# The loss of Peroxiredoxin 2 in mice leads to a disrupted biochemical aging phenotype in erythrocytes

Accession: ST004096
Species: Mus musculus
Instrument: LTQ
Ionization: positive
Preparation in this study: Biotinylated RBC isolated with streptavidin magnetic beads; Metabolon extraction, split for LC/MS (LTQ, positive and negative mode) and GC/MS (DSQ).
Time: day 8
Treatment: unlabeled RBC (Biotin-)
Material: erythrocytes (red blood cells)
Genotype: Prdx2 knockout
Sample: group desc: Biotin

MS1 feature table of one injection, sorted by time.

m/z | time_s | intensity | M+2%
612.5 | 39 | 3.2e4 | -
470.6 | 39 | 3.2e4 | -
738.4 | 39 | 3.1e4 | -
474.7 | 39 | 3.1e4 | -
318.8 | 39 | 3.1e4 | -
756.4 | 39 | 3.1e4 | -
502.7 | 39 | 3.0e4 | -
250.9 | 39 | 3.0e4 | -
696.5 | 39 | 3.0e4 | -
503.6 | 39 | 3.0e4 | -
183.0 | 39 | 2.8e4 | -
543.7 | 39 | 2.8e4 | -
518.6 | 39 | 2.8e4 | -
657.5 | 39 | 2.8e4 | -
454.8 | 39 | 2.7e4 | -
544.6 | 39 | 2.7e4 | -
618.6 | 39 | 2.4e4 | -
386.8 | 39 | 2.4e4 | -
610.4 | 39 | 2.4e4 | -
561.9 | 39 | 2.3e4 | -
528.5 | 39 | 2.3e4 | -
523.9 | 39 | 2.3e4 | -
669.5 | 39 | 2.3e4 | -
570.6 | 39 | 2.2e4 | -
591.9 | 39 | 2.2e4 | -
560.9 | 39 | 2.1e4 | -
654.9 | 39 | 2.1e4 | -
676.6 | 39 | 2.1e4 | -
506.4 | 39 | 2.0e4 | -
723.2 | 39 | 2.0e4 | -
728.6 | 39 | 2.0e4 | -
534.6 | 39 | 2.0e4 | -
780.5 | 39 | 1.9e4 | -
540.7 | 39 | 1.9e4 | -
444.8 | 39 | 1.9e4 | -
841.6 | 39 | 1.8e4 | -
556.6 | 39 | 1.8e4 | -
302.7 | 39 | 1.5e4 | -
434.7 | 39 | 1.5e4 | -
345.9 | 39 | 1.5e4 | -
660.7 | 39 | 1.4e4 | -
280.9 | 39 | 1.4e4 | -
458.8 | 39 | 1.4e4 | -
392.9 | 39 | 1.3e4 | -
593.5 | 39 | 1.3e4 | -
364.8 | 39 | 1.2e4 | -
185.1 | 39 | 8.5e4 | -
156.1 | 39 | 7.5e4 | -
155.0 | 39 | 7.4e4 | -
164.0 | 39 | 7.0e4 | -
143.0 | 39 | 6.8e4 | -
173.1 | 39 | 5.9e4 | -
115.0 | 39 | 4.7e4 | -
128.1 | 39 | 4.5e4 | -
139.0 | 39 | 4.3e4 | -
246.1 | 39 | 4.3e4 | -
144.1 | 39 | 3.2e4 | -
272.9 | 39 | 2.9e4 | -
234.9 | 39 | 2.9e4 | -
141.1 | 39 | 2.8e4 | -
370.8 | 39 | 2.7e4 | -
194.0 | 39 | 2.7e4 | -
161.0 | 39 | 2.5e4 | -
215.0 | 39 | 2.3e4 | -
271.0 | 39 | 2.1e4 | -
408.8 | 39 | 1.8e4 | -
262.0 | 39 | 1.6e4 | -
487.8 | 39 | 1.5e4 | -
743.3 | 39 | 1.1e4 | -
133.1 | 40 | 6.0e4 | -
224.0 | 40 | 2.1e4 | -
142.2 | 40 | 1.3e4 | -
131.0 | 40 | 9.1e4 | -
320.8 | 40 | 3.1e4 | -
307.8 | 40 | 3.0e4 | -
309.1 | 40 | 1.8e4 | -
196.2 | 40 | 1.6e4 | -
263.2 | 40 | 1.5e4 | -
231.9 | 40 | 1.2e4 | -
184.1 | 41 | 8.7e4 | -
277.0 | 41 | 7.6e4 | -
471.7 | 41 | 7.4e4 | -
268.1 | 41 | 6.6e4 | -
383.7 | 41 | 5.4e4 | -
313.0 | 41 | 4.9e4 | -
412.6 | 41 | 3.9e4 | -
258.2 | 41 | 3.7e4 | -
225.1 | 41 | 3.2e4 | -
228.1 | 41 | 3.0e4 | -
307.0 | 41 | 1.9e4 | -
160.1 | 41 | 1.9e4 | -
218.2 | 41 | 1.3e4 | -
383.0 | 41 | 1.3e4 | -
355.3 | 41 | 7.5e4 | -
334.8 | 41 | 3.2e4 | -
337.2 | 41 | 2.4e4 | -
371.6 | 41 | 2.0e4 | -
212.2 | 41 | 1.6e4 | -
338.3 | 41 | 8.4e4 | -
373.4 | 41 | 8.4e4 | -
201.1 | 41 | 7.8e4 | -
219.2 | 41 | 5.4e4 | -
248.1 | 41 | 3.8e4 | -
354.8 | 41 | 2.8e4 | -
360.0 | 41 | 2.7e4 | -
200.3 | 41 | 2.5e4 | -
284.0 | 41 | 1.9e4 | -
291.1 | 41 | 1.4e4 | -
193.2 | 42 | 7.4e4 | -
186.2 | 42 | 5.0e4 | -
204.2 | 42 | 7.5e4 | -
114.2 | 42 | 4.8e4 | -
101.2 | 42 | 2.0e4 | -
251.1 | 42 | 2.0e4 | -
300.0 | 42 | 1.6e4 | -
181.1 | 43 | 7.1e4 | -
121.1 | 43 | 4.8e4 | -
391.2 | 43 | 2.0e4 | -
283.1 | 43 | 1.7e4 | -
412.1 | 43 | 1.3e4 | -
159.1 | 43 | 3.7e4 | -
346.0 | 43 | 2.1e4 | -
138.1 | 44 | 6.3e4 | -
454.9 | 44 | 5.0e4 | -
453.9 | 44 | 1.7e4 | -
203.1 | 45 | 6.3e4 | -
394.4 | 45 | 3.8e4 | -
323.1 | 45 | 2.9e4 | -
379.2 | 45 | 2.5e4 | -
191.1 | 45 | 1.8e4 | -
272.1 | 45 | 1.8e4 | -
310.0 | 45 | 8.5e4 | 9
325.3 | 45 | 1.7e4 | -
278.2 | 45 | 1.5e4 | -
244.1 | 46 | 2.5e4 | -
214.1 | 46 | 1.2e4 | -
369.3 | 47 | 4.1e4 | -
344.9 | 47 | 2.5e4 | -
263.1 | 47 | 2.4e4 | -
130.3 | 47 | 2.0e4 | -
427.1 | 47 | 1.6e4 | -
144.1 | 48 | 4.8e4 | -
252.1 | 48 | 3.5e4 | 15
268.1 | 48 | 3.3e4 | -
246.1 | 49 | 6.2e4 | -
346.0 | 49 | 3.4e4 | -
306.0 | 49 | 1.9e4 | -
324.3 | 50 | 7.0e4 | -
323.5 | 50 | 1.9e4 | -
430.9 | 50 | 6.4e4 | 7
335.0 | 50 | 5.5e4 | -
291.9 | 51 | 4.5e4 | -
269.1 | 51 | 3.4e4 | -
175.1 | 51 | 3.4e4 | -
308.9 | 51 | 3.3e4 | -
314.1 | 51 | 1.4e4 | -
293.1 | 51 | 3.1e4 | -
330.0 | 52 | 1.3e4 | -
198.1 | 52 | 5.5e4 | -
177.1 | 52 | 1.8e4 | -
336.1 | 52 | 1.3e4 | -
301.1 | 52 | 1.2e4 | -
278.1 | 54 | 6.8e4 | -
157.1 | 54 | 4.3e4 | -
315.1 | 54 | 1.8e4 | -
245.1 | 54 | 1.5e4 | -
411.3 | 54 | 1.3e4 | -
248.1 | 55 | 7.1e4 | -
235.1 | 55 | 1.7e4 | -
249.1 | 56 | 2.5e4 | -
277.1 | 57 | 1.9e4 | -
174.1 | 57 | 1.6e4 | -
227.1 | 58 | 2.2e4 | -
231.1 | 58 | 7.2e4 | -
244.1 | 59 | 4.6e4 | -
146.1 | 59 | 1.7e4 | -
216.2 | 59 | 1.5e4 | -
219.1 | 60 | 9.3e4 | -
428.0 | 60 | 7.4e4 | -
162.1 | 60 | 6.8e4 | -
233.2 | 60 | 1.6e4 | -
484.3 | 60 | 5.0e4 | -
202.0 | 60 | 3.0e4 | -
224.1 | 60 | 2.3e4 | -
218.1 | 60 | 1.8e4 | -
274.1 | 60 | 1.4e4 | -
133.1 | 61 | 4.3e4 | -
526.9 | 61 | 4.2e4 | -
186.1 | 61 | 5.4e4 | -
217.1 | 61 | 4.3e4 | -
429.1 | 61 | 1.3e4 | -
130.1 | 62 | 8.7e4 | -
407.0 | 63 | 2.0e4 | -
178.0 | 63 | 1.9e4 | -
164.0 | 64 | 1.6e4 | -
229.9 | 65 | 4.0e4 | -
357.0 | 65 | 2.6e4 | -
371.1 | 65 | 1.7e4 | -
535.2 | 65 | 1.4e4 | -
256.2 | 66 | 4.5e4 | -
